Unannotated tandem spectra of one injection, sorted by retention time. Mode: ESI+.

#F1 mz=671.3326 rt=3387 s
mz:
654.337; 295.254; 297.262; 296.279; 653.545; 342.033; 340.022; 341.082; 326.407; 277.231; 327.291; 652.485; 266.229; 279.307; 278.278; 181.234; 151.037; 280.325; 651.549; 252.303; 313.816; 137.047; 125.089; 152.090
INTENSITY:
100; 78; 38; 29; 25; 24; 17; 11; 11; 9; 9; 8; 4; 4; 3; 2; 2; 2; 2; 1; 1; 1; 1; 1

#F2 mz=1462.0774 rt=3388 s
mz:
603.611; 744.563; 577.580; 718.559; 745.191; 719.727; 770.626; 732.703; 758.749; 743.032
INTENSITY:
100; 93; 74; 59; 4; 4; 3; 3; 2; 2

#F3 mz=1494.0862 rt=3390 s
mz:
604.546; 751.575; 745.607; 748.658; 603.600; 752.673; 744.557; 605.684; 746.655; 628.716; 750.638; 769.649; 735.639; 627.685; 761.709; 760.718; 770.616; 727.716; 364.299; 768.607; 736.700; 728.744; 776.746; 775.697; 762.619; 734.781; 720.716; 393.372; 629.710; 392.348; 777.804; 1437.089; 610.857; 363.346; 387.408; 996.944
INTENSITY:
100; 85; 80; 77; 68; 58; 56; 52; 50; 41; 40; 39; 30; 28; 25; 20; 20; 18; 18; 18; 18; 18; 16; 16; 15; 15; 15; 13; 12; 12; 12; 11; 9; 8; 8; 7

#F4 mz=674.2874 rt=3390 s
mz:
364.272; 656.707; 311.260; 657.539; 655.725; 362.319; 638.764; 339.361; 296.226; 364.891; 281.312; 392.342; 372.403; 612.961; 637.802; 578.435; 295.312; 361.372; 342.100
INTENSITY:
100; 50; 19; 15; 12; 9; 8; 7; 6; 5; 3; 3; 3; 2; 2; 2; 2; 2; 2

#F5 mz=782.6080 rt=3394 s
mz:
723.610; 184.034; 599.643; 722.886; 641.694; 627.655; 577.725; 496.479; 724.516
INTENSITY:
100; 82; 22; 8; 8; 3; 2; 1; 1

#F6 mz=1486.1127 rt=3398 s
mz:
769.712; 768.733; 719.708; 718.570; 627.594; 577.637; 628.662; 733.682; 578.624; 783.681; 732.796; 952.830; 341.255; 1428.202; 782.785; 342.426; 797.948; 479.277; 1167.743; 720.691; 933.645; 902.773; 803.778; 1346.200
INTENSITY:
100; 83; 58; 42; 26; 24; 17; 16; 16; 13; 8; 6; 6; 5; 4; 4; 3; 3; 3; 2; 2; 2; 2; 2

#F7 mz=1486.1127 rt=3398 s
mz:
768.678; 718.659; 627.650; 577.571; 782.775; 732.759; 767.789; 951.817; 901.777; 1427.302; 341.412; 719.560; 528.570; 721.050; 892.549; 965.561; 741.696; 769.776; 1370.253; 794.918
INTENSITY:
100; 62; 36; 26; 10; 6; 5; 4; 4; 3; 3; 2; 2; 2; 2; 1; 1; 1; 1; 1

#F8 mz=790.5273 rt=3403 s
mz:
649.518; 164.009; 627.535; 120.966; 184.074; 650.522; 605.551; 747.494; 341.305; 463.223; 185.077; 628.539; 186.078; 443.254; 667.528; 145.998; 461.264; 790.535; 748.499; 95.085; 203.180; 109.101; 265.253; 267.269; 119.086
INTENSITY:
100; 45; 25; 23; 19; 16; 16; 13; 12; 6; 5; 4; 4; 4; 3; 3; 3; 2; 2; 2; 2; 1; 1; 1; 1

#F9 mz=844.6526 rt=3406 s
mz:
659.712; 786.731; 785.684; 703.703; 462.406; 184.102; 826.890; 645.760; 633.736; 784.721; 310.073; 463.510; 604.401; 464.548; 658.742; 535.773; 309.310; 661.606; 746.722; 361.366; 484.450; 536.649; 827.644; 808.616; 787.919; 262.135; 587.680; 798.965; 800.744
INTENSITY:
100; 42; 36; 19; 17; 11; 11; 8; 7; 6; 5; 4; 4; 4; 4; 4; 3; 2; 2; 2; 2; 2; 2; 2; 1; 1; 1; 1; 1

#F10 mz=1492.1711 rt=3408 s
mz:
774.700; 718.663; 788.712; 732.682; 957.706; 1433.187; 901.731; 744.631; 748.676; 859.733; 898.662; 746.725; 478.437
INTENSITY:
100; 82; 14; 12; 8; 5; 4; 3; 3; 1; 1; 1; 1

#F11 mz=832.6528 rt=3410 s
mz:
184.073; 649.517; 146.982; 369.158; 773.512; 627.534; 691.462; 341.305; 369.210; 125.000; 351.146; 489.238; 368.167; 677.555; 367.167
INTENSITY:
100; 45; 21; 14; 8; 7; 5; 4; 3; 2; 2; 2; 1; 1; 1

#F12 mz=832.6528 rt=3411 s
mz:
773.609; 789.547; 649.630; 774.680; 677.718; 184.007; 691.588; 369.155; 772.957; 633.701; 709.601; 548.289; 647.765; 814.744; 788.677; 505.088
INTENSITY:
100; 21; 19; 18; 11; 10; 9; 7; 7; 5; 5; 5; 3; 3; 1; 1

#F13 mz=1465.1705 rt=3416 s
mz:
720.741; 721.691; 745.679; 744.691; 758.692; 759.681; 734.713; 735.704; 928.717; 1406.198; 927.759; 719.893; 904.724; 746.692; 903.760; 718.766; 747.666; 1405.205; 722.315; 733.854; 806.789
INTENSITY:
100; 81; 62; 61; 12; 11; 10; 9; 9; 7; 7; 7; 4; 4; 4; 2; 2; 1; 1; 1; 1

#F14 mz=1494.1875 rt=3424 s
mz:
720.717; 774.701; 788.691; 734.751; 747.712; 957.715; 746.736; 748.775; 1435.145; 719.854; 775.651; 749.734; 745.753; 903.765; 776.696; 718.785; 760.710; 761.755; 750.766; 762.749; 931.864; 744.658; 721.600
INTENSITY:
100; 74; 14; 12; 12; 11; 9; 8; 6; 5; 5; 4; 3; 3; 2; 2; 2; 2; 1; 1; 1; 1; 1

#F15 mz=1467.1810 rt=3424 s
mz:
721.721; 746.742; 720.767; 747.707; 722.708; 745.766; 723.716; 760.738; 735.733; 761.768; 1408.219; 734.750; 744.766; 929.808; 904.749; 930.786; 903.714; 720.125; 759.728; 736.712; 748.732; 905.783; 928.832; 1407.272; 737.670; 758.816; 870.846; 831.902; 927.928; 906.800; 832.941
INTENSITY:
100; 92; 82; 78; 40; 29; 15; 15; 14; 13; 12; 11; 11; 9; 7; 7; 6; 6; 6; 5; 3; 3; 3; 2; 2; 2; 2; 1; 1; 1; 1

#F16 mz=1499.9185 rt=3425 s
mz:
1139.708; 756.694; 744.807; 1499.908; 782.817; 780.557; 766.619; 1127.677; 720.692; 768.537; 939.634; 1140.526; 1217.896; 770.823; 742.688; 718.559; 721.903; 740.717; 755.698; 775.563; 1341.764; 597.524; 723.827; 719.184; 599.600; 1353.915; 927.538; 724.792; 1128.340; 1125.932; 796.719; 722.681; 1119.929; 565.713; 1441.461; 1230.538
INTENSITY:
100; 85; 43; 37; 26; 24; 22; 19; 13; 13; 12; 12; 11; 11; 11; 10; 9; 9; 8; 8; 8; 7; 7; 6; 6; 6; 5; 5; 5; 5; 5; 5; 5; 5; 4; 4

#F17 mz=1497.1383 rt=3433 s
mz:
184.073; 185.077; 186.078; 125.000; 198.090; 464.344; 521.813; 1004.581; 726.109; 462.256; 453.784; 171.096; 1310.467; 90.961
INTENSITY:
100; 23; 15; 5; 5; 5; 4; 4; 3; 3; 3; 3; 3; 2

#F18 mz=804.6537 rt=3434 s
mz:
184.073; 185.077; 649.517; 186.078; 120.966; 341.305; 627.535; 605.551; 125.000; 146.982; 95.085; 187.081; 109.101; 178.023; 102.055; 97.101; 663.532; 123.117; 203.182; 133.102; 119.085; 93.069; 127.004; 121.101; 135.117; 443.254; 641.550; 265.252; 164.008; 98.984; 91.054; 267.266; 107.085; 111.116
INTENSITY:
100; 30; 25; 22; 14; 8; 6; 6; 6; 5; 5; 4; 4; 3; 3; 2; 2; 2; 2; 2; 2; 2; 2; 1; 1; 1; 1; 1; 1; 1; 1; 1; 1; 1

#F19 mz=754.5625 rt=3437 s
mz:
390.309; 391.312; 389.305; 365.265; 164.009; 613.515; 364.262; 591.535; 366.267; 267.288; 266.284; 711.495; 120.966; 121.101; 95.085; 146.982; 695.501; 93.070; 135.117; 736.556; 109.101; 107.085; 105.070; 119.086; 268.290; 133.101; 122.104; 285.298; 363.290; 149.133; 136.120; 131.086; 284.295; 147.117; 439.305; 184.073
INTENSITY:
100; 73; 53; 16; 15; 15; 13; 11; 8; 7; 7; 6; 6; 4; 4; 3; 3; 3; 3; 2; 2; 2; 2; 2; 2; 2; 2; 1; 1; 1; 1; 1; 1; 1; 1; 1

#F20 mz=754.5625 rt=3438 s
mz:
365.309; 364.299; 390.352; 366.294; 736.665; 711.541; 391.343; 613.614; 695.598; 389.349; 735.658; 631.720; 268.299; 163.955; 591.674; 392.356; 734.787; 571.638; 416.361; 656.615
INTENSITY:
100; 81; 59; 55; 46; 43; 43; 28; 26; 25; 7; 3; 2; 2; 2; 2; 1; 1; 1; 1

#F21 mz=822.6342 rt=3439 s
mz:
184.018; 763.617; 639.646; 184.966; 185.996; 681.685; 762.975; 508.379
INTENSITY:
100; 48; 12; 10; 3; 2; 2; 2

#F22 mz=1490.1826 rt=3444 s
mz:
746.667; 744.714; 758.695; 760.726; 927.706; 1431.169; 929.733; 720.608; 770.682; 831.822
INTENSITY:
100; 63; 11; 11; 8; 6; 5; 4; 2; 1

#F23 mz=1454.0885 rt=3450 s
mz:
752.583; 364.251; 702.621; 389.348; 974.831; 924.796; 611.607; 561.597; 734.648; 512.459; 339.290; 390.278; 684.626; 776.637; 1000.966; 750.912
INTENSITY:
100; 31; 28; 17; 12; 11; 9; 6; 4; 3; 3; 3; 2; 2; 1; 1

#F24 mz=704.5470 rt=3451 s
mz:
365.322; 364.354; 366.317; 686.656; 340.348; 341.347; 339.329; 685.671; 391.347; 390.321; 392.389; 563.676; 184.053; 314.331; 267.304; 266.271; 315.280
INTENSITY:
100; 81; 52; 36; 35; 21; 19; 15; 12; 9; 7; 5; 3; 3; 2; 2; 1

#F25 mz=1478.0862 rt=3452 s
mz:
746.698; 747.733; 733.698; 732.720; 777.791; 776.747; 761.843; 703.723; 1420.360; 760.786; 915.771; 718.810; 916.824; 930.062; 392.400; 759.983; 734.719; 999.939; 702.828; 385.366; 735.781; 930.889; 393.257; 744.962; 928.713; 720.694; 1296.414; 721.722; 752.796; 748.509; 758.638; 856.898; 943.703; 731.986; 775.849; 953.032
INTENSITY:
100; 77; 59; 48; 21; 19; 18; 12; 10; 9; 8; 7; 6; 6; 6; 5; 5; 5; 4; 4; 3; 3; 3; 3; 3; 3; 2; 2; 2; 2; 2; 2; 2; 2; 2; 2

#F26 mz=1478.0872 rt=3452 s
mz:
746.662; 732.656; 776.475; 760.784; 915.699; 392.359; 718.636; 734.767; 744.745; 998.814; 385.108; 702.678; 929.758; 831.913; 952.963; 1419.295; 635.563; 774.772; 856.766; 733.666; 758.721
INTENSITY:
100; 59; 36; 12; 8; 7; 5; 5; 4; 4; 4; 4; 3; 3; 2; 2; 2; 2; 1; 1; 1

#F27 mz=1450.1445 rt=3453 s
mz:
747.666; 746.722; 748.649; 718.646; 745.640; 703.588; 970.783; 704.783; 724.602; 385.358; 577.648; 749.700; 744.633; 364.297; 930.742; 772.771; 774.805; 630.649; 924.677; 706.754
INTENSITY:
100; 66; 65; 3; 2; 2; 2; 2; 2; 2; 2; 2; 1; 1; 1; 1; 1; 1; 1; 1

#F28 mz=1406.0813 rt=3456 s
mz:
703.631; 702.582; 704.593; 364.247; 926.842; 925.839; 365.252; 339.274; 562.580; 924.810; 561.554; 340.316; 563.555; 366.321; 684.693; 685.638; 686.690; 462.362; 390.321; 391.326; 341.359; 1265.111; 952.897; 463.457
INTENSITY:
100; 62; 49; 43; 27; 25; 24; 16; 15; 10; 10; 9; 9; 5; 5; 4; 4; 3; 3; 2; 2; 2; 1; 1

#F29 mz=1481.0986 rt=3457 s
mz:
747.795; 746.808; 734.737; 748.727; 735.733; 720.782; 721.671; 760.820; 761.809; 1481.110; 749.736; 1422.264; 779.747; 917.858; 733.926; 778.615; 777.691; 930.601; 1334.687; 760.011; 931.823; 390.425; 943.645; 389.378; 732.724; 944.780; 859.826; 775.729; 763.790; 918.785; 820.896; 872.005; 776.656; 703.537; 394.476; 704.802
INTENSITY:
100; 96; 87; 56; 51; 29; 29; 26; 26; 24; 20; 20; 12; 11; 10; 9; 8; 7; 7; 7; 6; 6; 4; 4; 4; 4; 4; 4; 4; 4; 3; 3; 3; 3; 3; 3

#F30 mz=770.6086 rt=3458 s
mz:
629.663; 184.023; 710.662; 711.629; 504.459; 709.673
INTENSITY:
100; 26; 20; 6; 2; 2

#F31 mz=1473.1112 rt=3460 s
mz:
772.751; 630.735; 770.744; 631.675; 771.735; 773.538; 719.926; 704.738; 705.760; 1415.835; 955.819; 703.736; 911.958; 718.780; 633.031; 629.588; 1179.200; 823.609; 1413.986; 759.780; 365.424; 910.841; 702.991; 745.499
INTENSITY:
100; 75; 68; 58; 38; 37; 36; 34; 31; 31; 30; 29; 25; 21; 19; 12; 11; 10; 10; 7; 7; 6; 5; 5

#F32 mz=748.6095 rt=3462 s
mz:
184.003; 184.986; 185.980; 483.480
INTENSITY:
100; 28; 10; 1

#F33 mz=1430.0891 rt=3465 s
mz:
339.289; 340.293; 390.278; 364.263; 292.300; 279.267; 1161.414; 95.085; 391.282; 109.101; 313.274; 135.117; 400.486; 239.249; 233.892; 320.799; 395.041; 1340.638; 1170.352; 819.240
INTENSITY:
100; 38; 13; 12; 6; 5; 4; 4; 3; 3; 3; 3; 3; 3; 3; 3; 3; 3; 3; 3

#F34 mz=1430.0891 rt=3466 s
mz:
728.650; 729.662; 702.646; 390.314; 951.903; 703.623; 364.251; 339.293; 950.937; 391.309; 587.672; 588.622; 561.581; 562.645; 340.304; 365.265; 462.349; 711.604; 710.693; 684.728; 701.562; 685.747; 949.996; 979.896; 463.433; 392.357; 293.366; 1290.283; 544.692
INTENSITY:
100; 93; 66; 61; 57; 53; 31; 30; 27; 20; 15; 15; 13; 11; 10; 9; 5; 5; 4; 4; 4; 3; 3; 2; 2; 1; 1; 1; 1

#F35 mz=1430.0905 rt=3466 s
mz:
728.643; 702.635; 950.864; 390.347; 339.310; 364.321; 587.669; 561.604; 710.698; 462.359; 684.686; 726.855; 1289.125; 392.347
INTENSITY:
100; 63; 44; 37; 20; 18; 14; 9; 4; 4; 3; 3; 1; 1

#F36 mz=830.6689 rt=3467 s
mz:
631.582; 668.756; 771.540; 645.644; 772.711; 812.856; 184.064; 689.732; 647.702; 382.201; 661.596; 383.202; 669.620; 787.613; 773.618; 632.379; 821.604; 703.682; 185.101; 795.002; 444.377; 270.114; 688.668; 748.671; 707.553; 728.686; 619.735; 743.766; 786.016; 801.240; 702.842; 528.501; 742.608; 732.627; 813.650; 784.593
INTENSITY:
100; 97; 96; 77; 34; 19; 15; 14; 6; 5; 4; 4; 4; 4; 4; 4; 3; 2; 2; 2; 2; 2; 2; 2; 2; 2; 2; 2; 2; 2; 2; 2; 2; 2; 2; 2

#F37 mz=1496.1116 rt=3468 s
mz:
748.678; 747.713; 749.680; 762.695; 734.684; 794.627; 750.778; 746.651; 761.955; 653.630; 763.796; 1437.182; 775.770; 774.839; 932.874; 733.880; 931.703; 945.820; 764.757; 721.689; 776.777; 760.732; 930.638; 1435.010; 1478.050; 1349.936; 735.691; 933.837; 736.723; 768.880; 723.757; 722.697; 984.858; 848.611; 935.731; 917.736
INTENSITY:
100; 85; 79; 65; 56; 29; 27; 24; 20; 20; 19; 19; 11; 10; 9; 9; 8; 7; 7; 7; 6; 6; 6; 5; 5; 5; 5; 5; 4; 4; 4; 3; 3; 3; 3; 2

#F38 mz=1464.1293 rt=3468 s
mz:
746.805; 718.648; 744.666; 720.672; 732.654; 760.740; 901.699; 745.988; 1405.220; 772.778; 929.746; 758.763; 927.893; 719.889; 692.729; 831.788; 870.689; 706.697; 903.854; 734.598; 1281.241
INTENSITY:
100; 61; 27; 22; 16; 9; 8; 6; 6; 5; 5; 5; 3; 3; 2; 2; 2; 2; 1; 1; 1

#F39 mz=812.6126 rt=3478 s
mz:
752.650; 184.011; 753.606; 627.625; 628.632; 751.722; 629.630; 184.862; 605.581; 524.470; 528.485; 207.954; 725.608; 606.730; 714.717
INTENSITY:
100; 84; 33; 19; 17; 11; 6; 2; 2; 2; 2; 2; 1; 1; 1

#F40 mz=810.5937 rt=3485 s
mz:
146.982; 627.533; 605.551; 184.073; 751.525; 628.536; 810.599; 606.554; 467.254; 752.530; 265.253; 469.269; 95.085; 109.101; 267.269; 125.000; 495.285
INTENSITY:
100; 76; 49; 45; 26; 11; 10; 6; 5; 4; 2; 2; 1; 1; 1; 1; 1

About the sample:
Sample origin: Homo sapiens
MS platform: LTQ Orbitrap Velos
Study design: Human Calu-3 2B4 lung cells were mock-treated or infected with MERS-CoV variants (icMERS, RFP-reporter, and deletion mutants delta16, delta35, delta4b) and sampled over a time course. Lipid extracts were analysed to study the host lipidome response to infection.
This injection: method: lipidomics, positive mode; time: 0 hours; treatment: MERS-CoV delta16 mutant infection; material: Calu-3 2B4 cells
Study: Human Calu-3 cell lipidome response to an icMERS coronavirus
